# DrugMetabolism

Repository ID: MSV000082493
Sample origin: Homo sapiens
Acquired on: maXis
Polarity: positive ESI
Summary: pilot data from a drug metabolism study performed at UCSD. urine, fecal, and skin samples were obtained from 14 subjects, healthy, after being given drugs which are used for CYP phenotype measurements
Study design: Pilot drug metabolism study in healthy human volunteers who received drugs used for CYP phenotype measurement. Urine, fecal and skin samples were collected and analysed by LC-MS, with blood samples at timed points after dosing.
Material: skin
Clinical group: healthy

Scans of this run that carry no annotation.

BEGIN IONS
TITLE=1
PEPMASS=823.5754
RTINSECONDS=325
175.1292 17
221.1353 16
283.2606 22
349.2676 18
365.1357 18
397.3005 16
405.3040 22
413.3499 20
435.2266 19
484.3936 17
487.3549 21
521.9672 18
564.3036 19
642.4919 16
729.4934 16
819.2621 17
819.5004 52
819.5776 142
819.9902 31
820.4874 68
820.5870 112
820.6563 17
820.9831 22
821.0087 35
821.4681 31
821.5401 53
821.5863 67
823.5744 999
END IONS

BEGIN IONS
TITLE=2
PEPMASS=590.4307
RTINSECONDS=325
87.0386 104
99.0736 155
108.0823 537
115.0713 223
117.0879 999
118.0867 88
137.1062 176
146.1136 119
166.1237 140
175.1302 785
176.1351 81
204.1581 72
233.1734 289
251.1976 86
253.1935 93
262.1932 88
265.1201 77
277.2164 115
279.2380 75
291.2128 160
411.3683 289
429.3779 214
439.3510 95
587.4222 280
587.8721 108
588.4134 187
588.4507 196
590.4224 106
END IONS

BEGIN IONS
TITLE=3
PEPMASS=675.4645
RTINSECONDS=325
120.0861 6
177.1157 10
250.1359 6
282.7469 8
284.2685 6
286.1591 6
337.1078 28
348.1632 6
359.2116 6
365.1328 63
373.2387 7
433.2273 6
436.2961 6
445.2602 6
471.3381 9
505.3070 7
511.4194 7
626.3329 6
645.4254 9
655.4869 7
672.3665 9
672.4343 41
672.4687 61
672.9368 7
673.4805 96
673.5409 7
673.8843 8
675.4658 999
END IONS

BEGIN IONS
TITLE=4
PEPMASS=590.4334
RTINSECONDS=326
99.0754 59
101.0940 63
108.0818 259
115.0729 70
117.0881 319
137.1032 167
146.1087 35
157.1201 57
166.1272 136
175.1314 322
195.1437 43
204.1538 98
215.1625 31
233.1729 142
291.2165 54
309.2182 59
349.2599 48
367.2668 32
411.3622 137
429.3732 72
430.3797 35
587.3211 36
587.4111 999
588.4146 342
590.4319 53
END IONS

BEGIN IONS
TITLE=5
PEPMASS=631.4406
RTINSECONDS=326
81.0262 10
89.0550 13
117.0855 19
149.0601 8
168.0966 9
173.0868 7
177.1072 8
207.1259 10
235.1776 11
291.2331 8
299.0570 8
310.2791 8
317.2072 8
333.2056 9
346.2134 7
357.2056 7
359.2217 8
497.3450 10
530.3640 8
573.4171 7
601.4396 8
627.4311 9
627.4724 8
628.4040 59
628.4409 66
629.4485 124
629.8902 12
631.4399 999
END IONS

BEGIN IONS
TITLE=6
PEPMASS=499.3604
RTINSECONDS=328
313.2743 6
439.1996 6
496.3404 10
497.3621 41
499.3613 999
END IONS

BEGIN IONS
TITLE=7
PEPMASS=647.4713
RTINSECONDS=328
85.0968 6
89.0536 12
101.0880 5
111.1146 6
117.0870 12
143.1054 9
200.1176 5
232.1266 7
325.2754 5
335.2065 6
337.1046 73
338.1117 10
349.2112 7
375.3217 6
425.3498 6
497.3597 6
527.3835 12
567.4467 8
628.5026 6
639.4175 6
643.4681 5
644.4463 10
644.4779 17
644.5226 9
645.3583 9
645.3954 13
645.4517 27
647.4705 999
END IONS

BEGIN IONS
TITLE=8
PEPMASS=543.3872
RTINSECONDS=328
85.0353 10
125.0909 8
138.1001 9
149.0962 9
189.0728 8
223.0198 9
223.2037 8
229.1037 8
241.0459 10
267.2768 10
276.2643 9
283.0776 10
283.2609 19
289.1551 8
297.1339 8
321.2111 11
327.2825 10
335.2538 8
340.3221 16
342.3253 11
507.3599 8
540.3721 54
540.4075 67
541.3187 20
541.3602 69
541.4045 132
541.4608 17
543.3865 999
END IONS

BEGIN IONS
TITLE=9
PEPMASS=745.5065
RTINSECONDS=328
165.0536 5
232.1316 5
255.1007 5
309.1651 7
309.2725 7
310.2815 20
312.7466 6
324.2886 6
327.2177 7
345.1513 6
457.3897 5
479.1916 5
537.4422 5
543.4677 7
601.4274 7
665.8981 6
702.4225 6
706.4756 5
727.4595 8
741.5228 9
742.4738 14
742.5112 17
742.5667 15
743.4242 16
743.4839 30
743.5204 27
743.5827 10
745.5071 999
END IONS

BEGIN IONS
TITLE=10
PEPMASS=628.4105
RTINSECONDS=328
89.0542 55
133.0852 52
175.1324 43
545.4028 883
546.4059 342
547.4115 85
617.4366 27
625.0411 30
625.3758 27
625.4714 81
625.9409 46
626.3387 36
626.3987 49
626.4375 33
628.4095 999
END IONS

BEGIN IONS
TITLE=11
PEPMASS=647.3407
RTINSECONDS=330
117.0840 7
133.0816 7
205.0800 7
223.1532 6
277.0976 5
309.2777 24
337.1067 38
371.2282 5
527.3924 10
528.4081 5
567.4544 13
568.4479 6
631.4541 5
643.4800 12
644.4589 18
644.4766 20
645.4366 27
647.3418 999
END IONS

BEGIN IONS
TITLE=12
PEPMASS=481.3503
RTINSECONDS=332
397.3467 5
443.3474 5
461.3712 5
478.3476 5
479.3410 20
481.3506 999
END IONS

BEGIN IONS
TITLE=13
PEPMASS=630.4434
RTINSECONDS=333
81.0260 409
99.0784 256
117.0871 747
118.0889 159
157.0994 633
175.1312 532
176.1345 142
186.1221 999
206.1353 139
215.1424 949
233.1735 307
244.1653 602
273.1823 284
302.2071 174
313.1975 154
371.1061 117
389.2497 194
425.3709 232
426.3868 139
439.3520 137
447.2863 240
448.2983 165
505.3369 328
621.4171 143
622.4208 166
627.4550 413
628.4529 308
630.4454 151
END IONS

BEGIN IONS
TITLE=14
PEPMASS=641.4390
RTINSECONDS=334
89.0561 24
103.0731 19
133.0809 12
157.1265 19
175.1344 30
186.1227 17
215.1397 18
217.1105 16
249.1430 12
325.2003 31
337.0732 15
337.1058 31
338.1316 13
395.3718 13
405.3392 13
447.2833 36
453.3291 16
453.3705 15
496.3415 13
638.3845 18
638.4410 24
638.5034 22
638.9603 17
639.3939 33
639.4467 88
639.6105 20
639.8896 19
641.4419 999
END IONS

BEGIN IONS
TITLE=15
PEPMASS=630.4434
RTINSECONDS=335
99.0761 248
115.0707 381
117.0875 999
149.0455 162
156.0942 313
157.0995 303
175.1313 493
185.1175 561
186.1233 957
189.1088 224
215.1412 472
243.1594 177
244.1620 433
273.1847 216
301.1526 149
302.2087 151
329.1936 159
331.2049 128
387.2310 180
389.2548 394
425.3818 386
426.3841 180
443.3962 219
445.2775 230
447.2994 297
505.3330 310
619.4067 164
627.4512 598
END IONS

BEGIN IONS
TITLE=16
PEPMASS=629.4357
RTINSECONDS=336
81.0260 122
115.0717 430
117.0885 175
156.0936 253
173.1167 100
185.1149 999
186.1268 275
214.1324 484
215.1454 100
215.1636 135
233.1722 152
243.1567 197
301.1953 103
313.1956 195
329.1862 112
387.2291 157
389.2474 118
421.3490 142
425.3753 112
439.3626 142
445.2831 120
564.3993 100
626.4614 110
627.3752 103
627.4233 215
627.4606 482
627.9054 148
629.4448 369
END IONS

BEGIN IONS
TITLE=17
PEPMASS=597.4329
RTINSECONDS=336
143.1048 33
539.2832 49
594.4312 54
595.3469 999
595.4486 40
597.4337 935
END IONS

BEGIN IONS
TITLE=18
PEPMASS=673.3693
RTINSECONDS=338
81.0277 46
99.0749 55
132.0940 29
144.1071 28
163.1483 41
233.1693 40
244.1550 40
248.0981 29
252.0967 30
292.2121 36
365.1390 29
375.2198 30
377.2044 33
381.3385 29
407.2050 133
541.3506 28
551.3591 34
617.3181 111
670.3752 51
670.4517 489
670.5273 36
670.9515 375
671.0423 35
671.0928 60
671.3419 42
671.3857 39
671.4580 309
673.3706 999
END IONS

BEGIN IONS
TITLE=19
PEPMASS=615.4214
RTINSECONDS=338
81.0254 306
87.0418 459
99.0761 150
115.0765 146
117.0877 435
137.1047 129
155.1008 136
159.1426 146
171.1003 185
175.1378 143
182.1598 125
200.1210 372
229.1390 265
275.2023 129
299.2674 438
359.1898 171
371.2972 146
385.2307 198
425.3388 327
467.3402 167
553.4318 139
596.4442 171
597.5076 341
598.5094 136
612.4340 230
612.9235 171
613.4152 988
613.4615 999
END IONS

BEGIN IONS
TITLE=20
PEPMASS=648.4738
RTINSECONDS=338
99.0762 144
101.0906 165
108.0807 230
115.0704 147
117.0883 761
137.1043 315
157.1189 76
166.1261 152
175.1317 575
176.1363 107
204.1516 280
233.1730 230
278.9906 238
291.2192 177
335.0583 95
337.1050 999
338.1003 147
353.0595 76
409.1221 126
443.3583 75
465.1781 142
521.2481 86
577.3144 270
645.3714 87
645.4755 303
646.3818 86
646.4348 152
646.5528 81
END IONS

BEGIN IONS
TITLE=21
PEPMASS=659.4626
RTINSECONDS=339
81.0264 306
117.0868 872
157.0997 140
157.1225 127
175.1307 217
186.1224 476
215.1443 628
233.1737 446
235.1554 152
244.1633 306
247.8314 125
273.1841 152
273.2081 142
291.2087 127
302.2109 344
302.7124 142
371.2398 140
389.2581 297
425.3779 130
447.2956 135
563.3842 209
621.4360 152
656.4080 182
656.4783 232
656.5159 232
657.4925 999
657.9261 252
659.4691 401
END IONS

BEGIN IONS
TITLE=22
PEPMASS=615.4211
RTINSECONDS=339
81.0242 102
87.0411 494
89.0543 157
157.1000 90
175.1480 106
177.1095 99
191.1132 85
193.1443 83
200.1216 658
203.1305 136
229.1352 145
233.1747 120
235.1644 122
258.1669 256
281.2498 138
287.1915 83
317.1685 175
319.2095 102
337.1139 104
359.2099 92
425.3379 97
542.3945 95
597.5191 115
612.4534 233
612.9044 175
613.3338 99
613.4212 734
613.4634 999
END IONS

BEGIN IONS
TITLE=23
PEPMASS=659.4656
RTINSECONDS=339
81.0256 449
99.0770 160
101.0949 181
108.0830 128
117.0885 999
157.0989 283
175.1310 497
186.1230 915
215.1440 859
233.1737 178
244.1639 815
273.1874 280
291.2141 163
302.2082 239
379.1343 138
389.2605 166
401.2159 135
447.2990 125
505.3360 252
563.3839 161
621.4127 145
656.0748 161
656.4178 225
656.4741 398
656.5282 146
656.7552 168
657.4844 740
657.5454 153
END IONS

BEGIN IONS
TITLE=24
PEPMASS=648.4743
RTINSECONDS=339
87.0388 224
99.0766 165
101.0909 181
108.0820 799
115.0726 218
117.0880 786
137.1041 387
157.1185 181
175.1307 999
195.1484 149
204.1540 530
207.0977 78
215.1556 147
233.1761 558
251.1813 73
262.1937 262
278.9892 100
291.2129 288
291.7210 107
335.1774 84
335.2222 80
337.1072 938
338.1032 85
349.2577 145
367.2665 145
425.3098 96
645.4438 190
645.4786 204
END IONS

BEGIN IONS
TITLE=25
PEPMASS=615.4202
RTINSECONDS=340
87.0373 290
101.0905 89
117.0875 134
123.1149 112
157.1209 91
166.1284 97
175.1314 186
200.1196 283
203.1279 91
229.1425 99
239.1264 75
258.1693 101
261.1300 74
307.2076 85
337.2024 93
355.0768 77
417.2473 174
469.3546 89
497.3564 75
515.3190 99
596.4708 79
597.5109 132
612.4094 236
612.4587 195
612.5035 184
612.9203 126
613.4073 248
613.4636 999
END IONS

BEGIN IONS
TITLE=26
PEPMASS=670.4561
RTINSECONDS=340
118.0927 15
175.1287 25
186.1205 15
197.0073 18
206.1968 15
211.1325 21
215.0170 34
271.0806 25
325.1957 25
327.1456 23
353.2650 24
365.1306 60
368.1374 15
401.2138 24
409.3574 15
423.3619 17
545.8541 15
667.3749 54
667.4707 125
667.7034 22
667.7861 34
667.9727 55
668.1155 15
668.3945 30
668.4926 28
668.5530 34
668.6740 20
670.4554 999
END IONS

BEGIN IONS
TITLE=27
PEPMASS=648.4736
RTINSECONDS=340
87.0377 91
99.0760 294
101.0924 143
108.0826 652
115.0724 290
117.0879 981
118.0886 101
137.1032 507
146.1121 130
157.1224 232
166.1253 321
173.1148 79
175.1318 999
176.1345 240
195.1477 241
204.1534 380
224.1747 79
233.1736 731
234.1784 145
262.1953 131
291.2177 321
309.2277 83
337.1042 444
349.2628 129
367.2656 95
425.3100 75
483.3551 85
645.4701 123
END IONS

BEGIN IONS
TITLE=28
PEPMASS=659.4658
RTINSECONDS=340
81.0261 184
87.0399 172
99.0766 220
101.0921 248
115.0739 223
117.0875 999
157.1001 561
157.1199 278
175.1319 656
186.1228 707
215.1436 714
227.1311 237
233.1696 285
235.1587 172
244.1631 310
273.1895 351
302.2081 320
331.2201 268
383.2060 356
389.2484 322
401.2155 423
447.2945 223
503.3215 168
505.3414 379
639.4438 234
656.4835 220
656.7439 172
657.4885 873
END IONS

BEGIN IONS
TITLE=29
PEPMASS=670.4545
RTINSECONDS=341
117.0849 15
121.0634 17
141.0145 18
175.1335 20
178.9943 28
197.0066 35
215.0196 24
216.1459 16
289.0873 22
317.1593 16
325.1921 30
327.1448 26
365.1400 34
366.1339 20
439.3572 17
457.2920 19
505.3412 18
667.4019 21
667.4608 31
667.5088 45
667.8110 21
667.8826 16
667.9697 21
668.0072 19
668.1133 33
668.4500 26
668.5074 23
670.4551 999
END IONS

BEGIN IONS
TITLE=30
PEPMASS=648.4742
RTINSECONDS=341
87.0396 101
97.0592 65
99.0768 215
101.0916 115
108.0822 684
115.0717 386
117.0874 755
137.1041 662
146.1088 78
157.1195 156
159.1334 72
166.1247 257
175.1320 999
176.1307 66
195.1492 92
204.1542 261
233.1753 716
262.1959 183
291.2155 333
309.2289 105
337.1051 491
338.1136 67
349.2564 77
407.2991 74
425.3070 135
483.3495 65
645.4637 207
646.4527 139
END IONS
